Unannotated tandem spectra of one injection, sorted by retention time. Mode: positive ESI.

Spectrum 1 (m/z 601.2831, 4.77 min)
above 50% of base peak: [167.118 328.169]
15-50%: [100.116 105.032 112.113 122.091 127.123 129.985 137.112 139.125 141.131 168.119 185.123 187.841 224.916 310.154 315.185 329.166]

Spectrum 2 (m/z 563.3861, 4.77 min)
above 50% of base peak: [279.116 321.120 525.313 549.464 561.361]
15-50%: [164.004 166.861 261.069 280.194 284.159 319.848 342.931 343.905 349.174 388.217 432.402 442.392 453.352]

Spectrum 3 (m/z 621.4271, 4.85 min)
above 50% of base peak: [123.112 172.890 189.068 192.869 240.962 257.030 257.915 302.888 315.104 330.797 374.267 383.039 385.880 424.075 448.774 530.444 530.806 573.621]

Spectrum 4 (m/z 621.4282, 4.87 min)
above 50% of base peak: [621.419]
below 15%: [183.001 265.789 272.128 323.232 324.156 331.204 392.819 447.291 477.833 497.070 498.557 511.785 538.297 542.753 545.780 588.372 610.026]

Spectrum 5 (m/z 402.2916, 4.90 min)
above 50% of base peak: [230.141]
15-50%: [97.993 116.067 132.067 134.944 164.132 174.076 200.954 217.851 231.139 281.839 286.205 287.194 312.871 329.185 342.270 385.133 402.295]

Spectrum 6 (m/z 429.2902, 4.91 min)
above 50% of base peak: [158.899 166.157 194.090 220.175 220.834 221.876 232.083 239.848 239.971 266.939 268.166 273.173 297.858 299.189 353.041 384.231 387.143 387.219]

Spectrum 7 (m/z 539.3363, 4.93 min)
above 50% of base peak: [126.090 139.122 167.118 266.221 267.230 539.334]
15-50%: [100.118 111.978 122.096 127.124 141.131 157.107 202.107 207.115 208.959 231.047 285.951 316.986]

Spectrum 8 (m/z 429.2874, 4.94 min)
above 50% of base peak: [69.038 165.061 165.919 201.149 236.975 262.003 285.103 299.089 311.883 322.849 323.239 335.250 341.356 357.393 376.148 384.232 388.243 402.303]

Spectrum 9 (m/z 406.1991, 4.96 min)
above 50% of base peak: [100.113]
15-50%: [121.062 132.069 133.105 140.921 150.042 150.137 159.120 162.099 165.059 200.943 238.165 241.096 251.045 278.043 297.145 361.010 379.239]

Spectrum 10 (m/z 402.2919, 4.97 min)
above 50% of base peak: [100.111 230.136 286.203]
15-50%: [64.904 87.003 174.076 185.014 191.182 198.171 199.136 205.123 205.905 253.102 270.105 286.237 287.207 359.258 387.242]

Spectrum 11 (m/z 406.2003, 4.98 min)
above 50% of base peak: [100.112 252.088]
15-50%: [101.116 106.091 173.138 178.074 180.937 199.028 243.071 253.097 254.111 281.077 282.180 287.217 296.898 297.131 309.091 327.108]

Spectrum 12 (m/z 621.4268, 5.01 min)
above 50% of base peak: [619.402 621.426]
15-50%: [101.060 138.048 203.101 213.118 244.958 265.115 356.874 481.019 481.984 482.237 496.817 498.771 513.813 525.423 576.628 619.445]

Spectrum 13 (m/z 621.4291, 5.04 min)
above 50% of base peak: [223.037 277.111 534.835 619.394]
15-50%: [158.959 235.030 287.120 303.016 305.095 315.111 378.100 402.112 426.817 432.391 500.724 540.808 580.937 602.241]

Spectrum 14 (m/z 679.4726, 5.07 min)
above 50% of base peak: [129.985 196.025 196.083 292.861 374.182 387.939 413.239 419.102 427.093 435.865 437.184 464.553 467.117 483.685 484.013 492.921 536.212 551.342]

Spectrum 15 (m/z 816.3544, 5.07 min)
above 50% of base peak: [167.117]
15-50%: [69.910 96.083 127.124 141.143 166.882 168.121 259.153 311.184 332.853 369.102 393.667 410.238 414.237 543.240 816.352]
below 15%: [187.144 484.986]

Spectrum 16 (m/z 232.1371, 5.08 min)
above 50% of base peak: [160.075 175.103 188.070]
15-50%: [97.991 113.049 131.050 131.072 133.011 133.062 138.903 144.097 157.884 161.079 187.978 189.075 190.082 203.099 204.098]

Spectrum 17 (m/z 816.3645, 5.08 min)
above 50% of base peak: [141.142 167.116 168.120]
15-50%: [100.116 140.821 143.145 167.023 180.153 185.124 242.131 304.146 545.260 545.692 552.267 562.005 594.849 604.690 636.760]

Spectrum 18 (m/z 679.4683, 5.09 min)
above 50% of base peak: [679.460]
below 15%: [304.865 325.997 347.246 357.140 358.066 358.941 436.040 456.459 498.415 532.926 558.143 560.973 608.366 642.094 658.707 662.467 677.328]

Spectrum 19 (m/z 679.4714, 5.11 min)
above 50% of base peak: [107.967 153.026 224.934 245.107 360.881 373.820 424.961 477.281 479.893 570.540 572.767 581.393 616.799 630.792 639.133 644.002 655.401 677.411]

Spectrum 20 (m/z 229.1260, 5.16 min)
above 50% of base peak: [128.062 171.081]
15-50%: [172.084]
below 15%: [102.044 105.069 105.936 115.053 127.051 128.965 129.066 141.071 156.056 157.058 164.094 168.105 169.061 170.831 173.084]

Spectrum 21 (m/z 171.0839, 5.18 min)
above 50% of base peak: [128.064]
15-50%: [129.067]
below 15%: [48.005 53.078 72.953 86.080 97.000 102.046 115.057 117.882 127.053 141.057 143.055 145.069 155.058 156.059 171.081]

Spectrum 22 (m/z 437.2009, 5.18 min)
above 50% of base peak: [205.080 207.238 210.061 233.195 303.124 315.846]
15-50%: [128.063 161.118 171.081 190.132 193.774 197.085 215.093 259.109 302.742 310.149 385.469 389.473]

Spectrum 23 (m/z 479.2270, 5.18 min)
above 50% of base peak: [251.104]
15-50%: [252.112]
below 15%: [100.968 143.114 150.059 216.177 235.922 248.098 249.181 250.178 253.216 259.105 267.137 273.094 289.049 306.076 319.116 372.348]

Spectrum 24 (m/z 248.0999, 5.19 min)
above 50% of base peak: [171.078]
15-50%: [84.923 95.987 102.047 108.997 110.977 120.085 127.119 127.946 128.063 129.074 135.082 156.051 160.045 172.080 212.018 212.987 213.985]

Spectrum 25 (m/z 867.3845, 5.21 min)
above 50% of base peak: [453.168]
15-50%: [454.173 455.166]
below 15%: [107.967 137.063 192.013 204.013 212.062 280.248 342.843 403.042 408.736 437.191 453.284 454.035 456.171 466.791 489.066]

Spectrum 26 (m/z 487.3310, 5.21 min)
above 50% of base peak: [445.276 487.329]
15-50%: [91.051 172.801 202.099 219.134 273.045 284.865 296.860 319.831 322.167 323.171 351.118 379.076]
below 15%: [287.170 310.977 369.148 446.265]

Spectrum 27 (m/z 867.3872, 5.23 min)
above 50% of base peak: [453.165]
15-50%: [454.170 456.181]
below 15%: [86.960 133.979 186.076 260.999 324.396 335.247 437.238 453.067 455.162 455.190 456.174 522.021 539.837 561.115 793.732]

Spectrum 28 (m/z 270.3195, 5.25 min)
above 50% of base peak: [158.193]
15-50%: [100.019 107.082 110.974 114.957 122.960 123.077 129.074 133.892 134.939 157.175 159.195 167.077 171.128 174.916 185.112 215.142 265.099]

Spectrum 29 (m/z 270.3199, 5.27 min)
above 50% of base peak: [158.190 270.316]
15-50%: [156.176 226.205]
below 15%: [107.086 107.117 137.072 138.107 149.134 153.085 154.075 159.967 162.915 184.115 185.124 189.077 208.791 215.078]

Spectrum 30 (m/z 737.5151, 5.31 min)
above 50% of base peak: [737.506]
15-50%: [250.181 329.867 412.858 421.382 429.119 456.395 479.880 503.797 520.589 523.098 548.858 728.606]
below 15%: [338.765 574.693 582.429 725.247 734.560]

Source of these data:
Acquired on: maXis
Run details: dose: 10 µM; extract: methanol; run type: standard
Dataset: NIH Pharmacologically Active Library
